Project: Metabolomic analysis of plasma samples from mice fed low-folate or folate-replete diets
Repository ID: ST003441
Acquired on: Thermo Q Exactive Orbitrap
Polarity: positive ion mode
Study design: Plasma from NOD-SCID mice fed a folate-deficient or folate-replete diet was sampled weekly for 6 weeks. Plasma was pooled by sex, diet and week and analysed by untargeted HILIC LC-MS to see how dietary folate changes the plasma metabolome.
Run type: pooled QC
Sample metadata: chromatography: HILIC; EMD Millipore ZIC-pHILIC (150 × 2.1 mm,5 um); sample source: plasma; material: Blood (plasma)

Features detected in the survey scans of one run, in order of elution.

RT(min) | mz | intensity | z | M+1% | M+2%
5.09 | 166.142 | 3.0e5 | - | - | -
5.09 | 92.008 | 2.8e5 | - | - | -
5.09 | 129.109 | 2.4e5 | - | - | -
5.09 | 212.176 | 2.3e5 | - | - | -
5.09 | 152.108 | 2.2e5 | - | - | -
5.09 | 933.458 | 1.8e5 | 1 | 56 | -
5.09 | 176.177 | 1.7e5 | - | - | -
5.09 | 90.055 | 1.7e5 | - | - | -
5.09 | 129.144 | 1.6e5 | - | - | -
5.09 | 174.107 | 1.6e5 | - | - | -
5.09 | 338.166 | 1.4e5 | - | - | -
5.09 | 394.189 | 1.3e5 | - | - | -
5.09 | 148.076 | 1.3e5 | - | - | -
5.09 | 203.103 | 1.1e5 | - | - | -
5.09 | 89.618 | 1.0e5 | - | - | -
5.11 | 834.426 | 1.0e6 | - | - | -
5.11 | 217.140 | 2.1e5 | - | - | -
5.11 | 119.073 | 1.8e5 | - | - | -
5.11 | 285.156 | 1.8e5 | - | - | -
5.11 | 123.964 | 1.5e5 | - | - | -
5.11 | 558.324 | 1.3e5 | - | - | -
5.11 | 773.586 | 1.0e5 | - | - | -
5.11 | 421.200 | 9.8e4 | - | - | -
5.11 | 775.726 | 8.3e4 | - | - | -
5.13 | 168.069 | 6.7e5 | - | - | -
5.13 | 126.066 | 3.7e5 | - | - | -
5.13 | 140.082 | 2.8e5 | - | - | -
5.13 | 621.062 | 2.7e5 | - | - | -
5.13 | 199.116 | 2.7e5 | - | - | -
5.13 | 269.074 | 2.4e5 | - | - | -
5.13 | 246.134 | 2.4e5 | - | - | -
5.13 | 98.071 | 2.1e5 | - | - | -
5.13 | 143.090 | 1.9e5 | - | - | -
5.13 | 836.746 | 1.9e5 | - | - | -
5.13 | 887.453 | 1.5e5 | - | - | -
5.13 | 208.108 | 1.4e5 | - | - | -
5.13 | 169.097 | 1.1e5 | - | - | -
5.13 | 176.088 | 1.0e5 | - | - | -
5.13 | 248.164 | 9.2e4 | - | - | -
5.13 | 129.113 | 9.0e4 | - | - | -
